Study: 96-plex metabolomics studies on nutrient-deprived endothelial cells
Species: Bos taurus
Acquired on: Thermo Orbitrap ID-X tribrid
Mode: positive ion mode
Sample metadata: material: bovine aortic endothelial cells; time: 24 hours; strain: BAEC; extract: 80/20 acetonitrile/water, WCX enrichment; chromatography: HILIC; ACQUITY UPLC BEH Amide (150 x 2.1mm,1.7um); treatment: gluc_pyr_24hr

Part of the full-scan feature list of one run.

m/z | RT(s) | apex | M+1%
217.236 | 524 | 1.9e5 | -
207.195 | 524 | 1.7e5 | -
212.208 | 524 | 1.6e5 | -
298.299 | 524 | 2.9e5 | -
292.294 | 524 | 1.7e5 | -
211.229 | 525 | 5.1e5 | -
208.211 | 525 | 4.8e5 | -
207.204 | 525 | 4.7e5 | -
210.208 | 525 | 3.7e5 | -
215.257 | 525 | 3.1e5 | -
213.253 | 525 | 3.0e5 | -
213.229 | 525 | 1.9e5 | -
210.222 | 525 | 1.0e5 | -
302.317 | 525 | 1.2e5 | -
298.340 | 525 | 1.0e5 | -
212.259 | 526 | 3.7e5 | -
210.228 | 526 | 3.5e5 | -
211.199 | 526 | 3.4e5 | -
213.207 | 526 | 3.1e5 | -
211.232 | 526 | 2.7e5 | -
209.215 | 526 | 2.4e5 | -
208.216 | 526 | 2.4e5 | -
213.212 | 526 | 2.4e5 | -
215.158 | 526 | 2.1e5 | -
208.222 | 526 | 2.0e5 | -
292.328 | 526 | 1.6e5 | -
302.326 | 526 | 9.7e4 | -
213.247 | 527 | 8.6e5 | -
213.244 | 527 | 7.0e5 | -
212.240 | 527 | 5.6e5 | -
209.219 | 527 | 4.1e5 | -
211.247 | 527 | 3.6e5 | -
214.278 | 527 | 3.4e5 | -
212.235 | 527 | 3.3e5 | -
209.241 | 527 | 3.3e5 | -
210.226 | 527 | 3.2e5 | -
214.272 | 527 | 3.0e5 | -
212.251 | 527 | 2.9e5 | -
211.256 | 527 | 2.9e5 | -
216.279 | 527 | 2.9e5 | -
215.218 | 527 | 2.9e5 | -
215.276 | 527 | 2.9e5 | -
215.270 | 527 | 2.9e5 | -
210.250 | 527 | 2.8e5 | -
209.238 | 527 | 2.6e5 | -
209.244 | 527 | 2.5e5 | -
210.253 | 527 | 2.3e5 | -
210.247 | 527 | 2.2e5 | -
208.234 | 527 | 1.9e5 | -
208.240 | 527 | 1.6e5 | -
295.230 | 527 | 1.1e5 | -
294.265 | 527 | 1.1e5 | -
215.260 | 528 | 7.0e5 | -
215.284 | 528 | 4.2e5 | -
212.237 | 528 | 4.0e5 | -
213.265 | 528 | 3.7e5 | -
210.183 | 528 | 3.6e5 | -
210.244 | 528 | 3.3e5 | -
216.287 | 528 | 2.8e5 | -
213.271 | 528 | 2.5e5 | -
210.231 | 528 | 2.4e5 | -
213.260 | 528 | 2.3e5 | -
213.268 | 528 | 2.2e5 | -
216.285 | 528 | 2.0e5 | -
215.278 | 528 | 2.0e5 | -
212.262 | 528 | 2.0e5 | -
208.232 | 528 | 1.9e5 | -
208.229 | 528 | 1.9e5 | -
210.241 | 528 | 1.9e5 | -
216.290 | 528 | 1.7e5 | -
216.272 | 528 | 1.6e5 | -
295.349 | 528 | 3.1e5 | -
299.306 | 528 | 3.0e5 | -
298.270 | 528 | 1.3e5 | -
300.292 | 528 | 1.3e5 | -
212.257 | 529 | 3.9e5 | -
214.275 | 529 | 2.9e5 | -
211.259 | 529 | 2.3e5 | -
211.226 | 529 | 1.8e5 | -
208.237 | 529 | 1.5e5 | -
208.218 | 529 | 1.5e5 | -
211.202 | 529 | 9.8e4 | -
296.291 | 529 | 1.3e5 | -
291.323 | 529 | 1.3e5 | -
302.295 | 529 | 1.2e5 | -
295.271 | 529 | 1.1e5 | -
295.288 | 529 | 1.0e5 | -
212.203 | 530 | 3.1e5 | -
211.253 | 530 | 2.4e5 | -
214.263 | 530 | 2.4e5 | -
209.246 | 530 | 2.1e5 | -
216.282 | 530 | 2.0e5 | -
212.265 | 530 | 1.9e5 | -
216.106 | 530 | 1.3e5 | -
300.309 | 531 | 4.3e5 | -
300.287 | 531 | 2.9e5 | -
293.256 | 531 | 2.3e5 | -
297.355 | 531 | 1.8e5 | -
302.326 | 531 | 1.4e5 | -
217.228 | 532 | 6.7e5 | -
209.214 | 532 | 3.3e5 | -
217.236 | 532 | 1.6e5 | -
298.299 | 532 | 4.6e5 | -
302.295 | 532 | 2.6e5 | -
295.230 | 532 | 1.6e5 | -
296.349 | 532 | 9.7e4 | -
213.126 | 533 | 9.7e5 | -
213.212 | 533 | 3.3e5 | -
212.193 | 533 | 1.7e5 | -
214.236 | 533 | 1.2e5 | -
301.298 | 533 | 7.0e5 | -
296.287 | 533 | 5.8e5 | -
299.280 | 533 | 5.5e5 | -
301.293 | 533 | 4.6e5 | -
299.306 | 533 | 3.2e5 | -
302.253 | 533 | 1.6e5 | -
301.291 | 534 | 6.6e5 | -
298.271 | 534 | 5.9e5 | 23
295.343 | 534 | 3.9e5 | -
299.285 | 534 | 1.9e5 | -
216.225 | 535 | 3.6e5 | -
211.187 | 535 | 3.2e5 | -
216.227 | 535 | 1.5e5 | -
212.195 | 535 | 1.2e5 | -
301.290 | 535 | 9.0e5 | 33
301.298 | 535 | 8.2e5 | 14
300.286 | 535 | 7.1e5 | -
300.283 | 535 | 5.5e5 | -
297.266 | 535 | 5.1e5 | -
293.331 | 535 | 4.9e5 | -
297.265 | 535 | 4.7e5 | -
302.254 | 535 | 2.4e5 | -
301.248 | 535 | 2.3e5 | -
302.257 | 535 | 2.2e5 | -
301.250 | 535 | 1.9e5 | -
302.264 | 535 | 1.3e5 | -
212.227 | 536 | 2.3e5 | -
298.273 | 536 | 6.0e5 | -
298.274 | 536 | 4.7e5 | -
299.238 | 536 | 2.3e5 | -
300.242 | 536 | 2.0e5 | -
214.123 | 537 | 5.7e5 | -
301.293 | 537 | 3.7e5 | -
210.209 | 538 | 6.6e5 | -
291.323 | 538 | 1.3e5 | -
210.215 | 539 | 4.7e5 | -
207.193 | 540 | 9.3e5 | -
208.208 | 540 | 6.0e5 | -
208.217 | 540 | 5.2e5 | -
299.280 | 540 | 4.6e5 | -
297.356 | 540 | 1.5e5 | -
293.336 | 541 | 7.9e5 | -
217.271 | 542 | 5.6e5 | -
297.267 | 542 | 5.1e5 | -
300.291 | 542 | 1.8e5 | -
212.248 | 543 | 4.9e5 | -
216.189 | 543 | 4.0e5 | -
292.327 | 543 | 2.7e5 | -
292.223 | 543 | 9.7e4 | -
214.250 | 544 | 7.2e5 | -
216.249 | 544 | 6.5e5 | -
214.123 | 544 | 4.3e5 | -
296.264 | 544 | 5.7e5 | -
295.343 | 544 | 4.3e5 | -
297.356 | 544 | 1.5e5 | -
298.362 | 544 | 1.4e5 | -
294.288 | 544 | 1.0e5 | -
293.332 | 545 | 5.0e5 | -
296.245 | 545 | 2.7e5 | -
217.228 | 546 | 3.8e5 | -
301.299 | 546 | 2.4e5 | 27
299.288 | 546 | 1.6e5 | -
299.286 | 546 | 1.4e5 | -
291.324 | 546 | 1.3e5 | -
298.281 | 546 | 1.1e5 | -
215.219 | 547 | 2.3e5 | -
296.245 | 547 | 7.1e5 | -
297.257 | 548 | 5.4e5 | -
292.333 | 548 | 2.6e5 | -
300.291 | 548 | 1.7e5 | -
292.313 | 548 | 1.1e5 | -
217.237 | 549 | 3.1e5 | -
208.208 | 549 | 1.2e5 | -
293.336 | 549 | 8.2e5 | -
296.262 | 549 | 7.0e5 | -
298.361 | 549 | 1.7e5 | -
298.282 | 549 | 1.4e5 | -
301.299 | 549 | 9.7e4 | -
214.209 | 550 | 2.9e5 | -
215.167 | 550 | 1.5e5 | -
295.258 | 550 | 5.8e5 | -
292.328 | 550 | 2.0e5 | -
292.222 | 550 | 1.6e5 | -
300.301 | 550 | 1.1e5 | -
299.290 | 550 | 9.9e4 | -
211.241 | 551 | 7.0e5 | -
208.222 | 551 | 2.4e5 | -
295.239 | 551 | 2.6e5 | -
216.267 | 552 | 9.3e5 | -
296.246 | 552 | 6.7e5 | -
